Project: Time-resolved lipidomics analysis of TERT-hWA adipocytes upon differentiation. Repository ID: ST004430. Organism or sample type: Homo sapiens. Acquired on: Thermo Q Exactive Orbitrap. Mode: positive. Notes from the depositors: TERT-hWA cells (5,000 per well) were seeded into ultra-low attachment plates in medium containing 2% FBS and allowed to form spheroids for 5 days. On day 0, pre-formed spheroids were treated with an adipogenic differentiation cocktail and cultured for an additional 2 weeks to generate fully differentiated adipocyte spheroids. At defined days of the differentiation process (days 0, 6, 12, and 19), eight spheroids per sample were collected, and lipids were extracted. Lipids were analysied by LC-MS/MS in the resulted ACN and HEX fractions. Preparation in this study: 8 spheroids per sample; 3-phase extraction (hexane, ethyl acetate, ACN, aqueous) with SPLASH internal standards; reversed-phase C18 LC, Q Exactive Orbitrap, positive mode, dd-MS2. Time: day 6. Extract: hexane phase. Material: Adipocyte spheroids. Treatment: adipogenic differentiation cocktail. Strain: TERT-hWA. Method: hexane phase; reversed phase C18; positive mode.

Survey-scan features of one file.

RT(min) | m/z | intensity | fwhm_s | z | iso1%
30.59 | 343.173 | 4.1e4 | 37 | - | -
30.64 | 287.148 | 4.8e4 | 19 | - | -
30.64 | 367.173 | 4.4e4 | 26 | - | -
30.68 | 337.235 | 8.6e4 | 660 | - | -
30.68 | 290.285 | 6.5e4 | 1242 | - | -
30.68 | 317.136 | 5.2e4 | 95 | - | -
30.73 | 313.366 | 1.6e5 | 1299 | - | -
30.73 | 504.348 | 5.9e4 | 48 | 2 | 81
30.73 | 416.374 | 5.5e4 | 56 | - | -
30.73 | 385.184 | 4.4e4 | 29 | - | -
30.73 | 754.339 | 4.0e4 | 24 | - | -
30.77 | 439.873 | 6.0e4 | 222 | - | -
30.77 | 410.940 | 5.5e4 | 61 | - | -
30.82 | 353.230 | 4.6e4 | 24 | - | -
30.82 | 390.856 | 4.2e4 | 40 | - | -
30.86 | 513.420 | 8.0e4 | 953 | - | -
30.86 | 341.267 | 4.8e4 | 21 | - | -
30.86 | 374.327 | 4.2e4 | 21 | - | -
30.90 | 338.232 | 7.9e4 | 576 | - | -
30.90 | 272.259 | 5.8e4 | 622 | - | -
30.95 | 271.116 | 1.1e5 | 603 | - | -
30.95 | 341.158 | 7.1e4 | 590 | - | -
30.95 | 406.786 | 4.8e4 | 32 | - | -
30.95 | 280.176 | 4.1e4 | 19 | - | -
30.95 | 777.814 | 4.1e4 | 19 | - | -
30.99 | 255.121 | 6.5e4 | 579 | - | -
30.99 | 320.244 | 6.4e4 | 235 | - | -
30.99 | 321.206 | 5.8e4 | 493 | - | -
30.99 | 336.202 | 5.4e4 | 93 | - | -
30.99 | 478.928 | 5.0e4 | 177 | - | -
30.99 | 497.832 | 5.0e4 | 40 | - | -
30.99 | 377.269 | 4.9e4 | 48 | - | -
30.99 | 585.476 | 4.2e4 | 13 | - | -
31.04 | 400.828 | 9.2e4 | 716 | - | -
31.04 | 325.199 | 6.6e4 | 262 | - | -
31.08 | 301.901 | 1.1e5 | 722 | - | -
31.08 | 311.220 | 5.7e4 | 169 | - | -
31.08 | 305.172 | 5.2e4 | 95 | - | -
31.08 | 536.861 | 4.6e4 | 40 | - | -
31.08 | 309.131 | 4.5e4 | 19 | - | -
31.12 | 398.888 | 1.7e5 | 458 | - | -
31.12 | 389.347 | 5.1e4 | 93 | - | -
31.12 | 272.222 | 4.9e4 | 124 | - | -
31.12 | 258.170 | 4.9e4 | 53 | - | -
31.12 | 293.136 | 4.8e4 | 37 | - | -
31.12 | 390.856 | 4.4e4 | 16 | - | -
31.17 | 350.988 | 1.6e5 | 606 | - | -
31.17 | 415.273 | 1.2e5 | 296 | - | -
31.17 | 415.317 | 5.9e4 | 79 | - | -
31.17 | 520.437 | 5.6e4 | 37 | - | -
31.17 | 421.889 | 4.5e4 | 53 | - | -
31.17 | 307.225 | 4.3e4 | 16 | - | -
31.21 | 288.225 | 9.8e4 | 539 | - | -
31.21 | 470.334 | 5.0e4 | 45 | - | -
31.26 | 351.330 | 8.4e4 | 1020 | - | -
31.26 | 297.279 | 5.8e4 | 262 | - | -
31.26 | 278.269 | 5.6e4 | 87 | - | -
31.30 | 483.866 | 5.3e4 | 106 | - | -
31.30 | 326.342 | 5.0e4 | 71 | - | -
31.30 | 257.211 | 5.0e4 | 37 | - | -
31.34 | 268.176 | 6.5e4 | 600 | - | -
31.34 | 316.212 | 5.7e4 | 45 | - | -
31.34 | 317.194 | 5.0e4 | 48 | - | -
31.34 | 429.319 | 4.6e4 | 32 | - | -
31.39 | 538.801 | 6.2e4 | 243 | - | -
31.39 | 368.265 | 5.2e4 | 103 | - | -
31.39 | 345.898 | 4.1e4 | 19 | - | -
31.43 | 284.994 | 1.2e5 | 302 | - | -
31.43 | 504.348 | 4.8e4 | 45 | - | -
31.43 | 592.822 | 4.7e4 | 34 | - | -
31.48 | 480.841 | 1.5e5 | 212 | - | -
31.48 | 274.165 | 6.7e4 | 558 | - | -
31.48 | 385.154 | 6.4e4 | 228 | - | -
31.48 | 327.179 | 6.0e4 | 193 | - | -
31.48 | 701.256 | 5.3e4 | 127 | - | -
31.48 | 761.222 | 4.9e4 | 53 | - | -
31.48 | 386.282 | 4.8e4 | 50 | - | -
31.48 | 368.426 | 4.7e4 | 42 | - | -
31.48 | 551.853 | 4.1e4 | 19 | - | -
31.57 | 425.215 | 1.1e5 | 727 | - | -
31.57 | 481.285 | 1.0e5 | 288 | - | -
31.57 | 283.176 | 5.8e4 | 368 | - | -
31.57 | 290.160 | 5.8e4 | 69 | - | -
31.61 | 496.422 | 2.3e5 | 1205 | - | -
31.61 | 267.121 | 9.5e4 | 603 | - | -
31.61 | 400.298 | 8.4e4 | 611 | - | -
31.61 | 541.451 | 6.0e4 | 587 | - | -
31.61 | 295.116 | 5.0e4 | 127 | - | -
31.61 | 320.243 | 5.0e4 | 29 | - | -
31.61 | 341.094 | 4.8e4 | 26 | - | -
31.61 | 369.189 | 4.8e4 | 58 | - | -
31.61 | 309.131 | 4.8e4 | 34 | - | -
31.61 | 553.199 | 4.7e4 | 48 | - | -
31.61 | 285.169 | 4.2e4 | 26 | - | -
31.65 | 251.127 | 9.6e4 | 746 | - | -
31.65 | 327.142 | 8.5e4 | 598 | - | -
31.65 | 568.326 | 5.8e4 | 196 | - | -
31.65 | 309.168 | 5.7e4 | 127 | - | -
31.70 | 311.147 | 9.6e4 | 616 | - | -
31.70 | 384.208 | 9.5e4 | 730 | - | -
31.70 | 394.302 | 7.4e4 | 270 | - | -
31.70 | 298.246 | 6.0e4 | 16 | - | -
31.70 | 416.374 | 4.7e4 | 24 | - | -
31.70 | 410.940 | 4.5e4 | 21 | - | -
31.74 | 369.888 | 1.9e5 | 724 | - | -
31.74 | 276.879 | 9.8e4 | 711 | - | -
31.74 | 442.303 | 9.0e4 | 286 | - | -
31.74 | 563.822 | 6.8e4 | 193 | - | -
31.74 | 330.301 | 6.0e4 | 66 | - | -
31.74 | 272.223 | 4.5e4 | 37 | - | -
31.78 | 588.553 | 6.0e4 | 130 | - | -
31.78 | 414.184 | 5.9e4 | 74 | - | -
31.78 | 585.376 | 5.3e4 | 209 | - | -
31.78 | 352.234 | 5.1e4 | 63 | - | -
31.83 | 269.136 | 1.4e5 | 606 | - | -
31.83 | 391.108 | 9.5e4 | 307 | - | -
31.83 | 304.300 | 5.5e4 | 56 | - | -
31.83 | 470.333 | 5.2e4 | 58 | - | -
31.87 | 309.204 | 2.7e5 | 608 | - | -
31.87 | 295.152 | 6.5e4 | 600 | - | -
31.87 | 483.866 | 4.9e4 | 32 | - | -
31.87 | 287.147 | 4.7e4 | 48 | - | -
31.87 | 252.051 | 4.2e4 | 40 | - | -
31.87 | 413.886 | 3.9e4 | 18 | - | -
31.92 | 265.142 | 7.1e4 | 608 | - | -
31.92 | 260.150 | 6.2e4 | 373 | - | -
31.92 | 454.294 | 6.0e4 | 71 | - | -
31.96 | 267.158 | 1.1e5 | 667 | - | -
31.96 | 430.244 | 7.8e4 | 273 | - | -
31.96 | 406.786 | 5.5e4 | 40 | - | -
31.96 | 421.889 | 4.7e4 | 16 | - | -
31.96 | 601.472 | 4.5e4 | 21 | - | -
31.96 | 343.173 | 4.5e4 | 13 | - | -
32.01 | 342.869 | 2.1e5 | 727 | - | -
32.01 | 331.223 | 8.8e4 | 721 | - | -
32.01 | 434.781 | 5.5e4 | 16 | - | -
32.05 | 251.163 | 1.1e5 | 692 | - | -
32.05 | 371.885 | 6.1e4 | 151 | - | -
32.05 | 493.895 | 6.0e4 | 172 | - | -
32.05 | 317.136 | 4.5e4 | 40 | - | -
32.05 | 699.797 | 4.2e4 | 32 | - | -
32.09 | 686.440 | 1.0e5 | 238 | - | -
32.09 | 684.804 | 7.5e4 | 156 | - | -
32.09 | 536.804 | 6.9e4 | 280 | - | -
32.09 | 480.159 | 6.8e4 | 558 | - | -
32.09 | 606.788 | 5.3e4 | 148 | - | -
32.09 | 507.860 | 5.0e4 | 63 | - | -
32.09 | 498.401 | 5.0e4 | 40 | - | -
32.09 | 281.211 | 4.6e4 | 40 | - | -
32.14 | 349.060 | 1.2e5 | 294 | - | -
32.14 | 293.173 | 1.0e5 | 611 | - | -
32.14 | 253.142 | 8.3e4 | 606 | - | -
32.14 | 319.285 | 6.3e4 | 598 | - | -
32.14 | 297.131 | 5.2e4 | 40 | - | -
32.14 | 345.898 | 4.6e4 | 21 | - | -
32.14 | 555.177 | 4.3e4 | 42 | - | -
32.18 | 567.322 | 1.5e5 | 265 | - | -
32.18 | 469.330 | 1.5e5 | 608 | - | -
32.18 | 344.866 | 1.4e5 | 288 | - | -
32.18 | 335.175 | 9.9e4 | 228 | - | -
32.18 | 365.919 | 7.7e4 | 50 | - | -
32.18 | 516.427 | 5.9e4 | 42 | - | -
32.18 | 485.360 | 5.4e4 | 79 | - | -
32.18 | 777.813 | 5.3e4 | 37 | - | -
32.18 | 284.222 | 4.9e4 | 29 | - | -
32.18 | 820.779 | 4.0e4 | 21 | - | -
32.23 | 685.437 | 2.0e5 | 320 | - | -
32.23 | 348.991 | 1.7e5 | 608 | - | -
32.23 | 587.549 | 1.4e5 | 244 | - | -
32.23 | 682.807 | 1.2e5 | 167 | - | -
32.23 | 462.147 | 6.8e4 | 119 | - | -
32.23 | 289.178 | 6.3e4 | 243 | - | -
32.23 | 773.276 | 5.5e4 | 50 | - | -
32.23 | 374.327 | 4.7e4 | 37 | - | -
32.23 | 336.202 | 4.5e4 | 21 | - | -
32.23 | 672.779 | 4.4e4 | 19 | - | -
32.27 | 300.202 | 1.4e5 | 1122 | - | -
32.27 | 309.132 | 5.2e4 | 24 | - | -
32.27 | 548.377 | 5.1e4 | 13 | - | -
32.31 | 308.941 | 8.8e4 | 302 | - | -
32.31 | 752.792 | 6.4e4 | 106 | - | -
32.31 | 638.657 | 5.3e4 | 24 | - | -
32.31 | 353.230 | 4.8e4 | 11 | - | -
32.36 | 420.969 | 9.4e4 | 193 | - | -
32.40 | 306.944 | 9.4e4 | 426 | - | -
32.40 | 602.851 | 9.2e4 | 257 | - | -
32.40 | 352.983 | 8.8e4 | 495 | - | -
32.40 | 455.314 | 8.6e4 | 458 | - | -
32.40 | 385.235 | 7.3e4 | 296 | - | -
32.40 | 429.262 | 7.2e4 | 643 | - | -
32.40 | 468.873 | 5.5e4 | 167 | - | -
32.40 | 352.234 | 5.0e4 | 27 | - | -
32.40 | 298.246 | 4.8e4 | 19 | - | -
32.45 | 614.820 | 1.6e5 | 164 | - | -
32.45 | 311.256 | 1.0e5 | 312 | - | -
32.45 | 399.250 | 1.0e5 | 876 | - | -
32.45 | 285.131 | 9.7e4 | 595 | - | -
32.45 | 641.839 | 9.5e4 | 180 | - | -
32.45 | 604.791 | 5.5e4 | 162 | - | -
32.45 | 258.170 | 4.9e4 | 50 | - | -
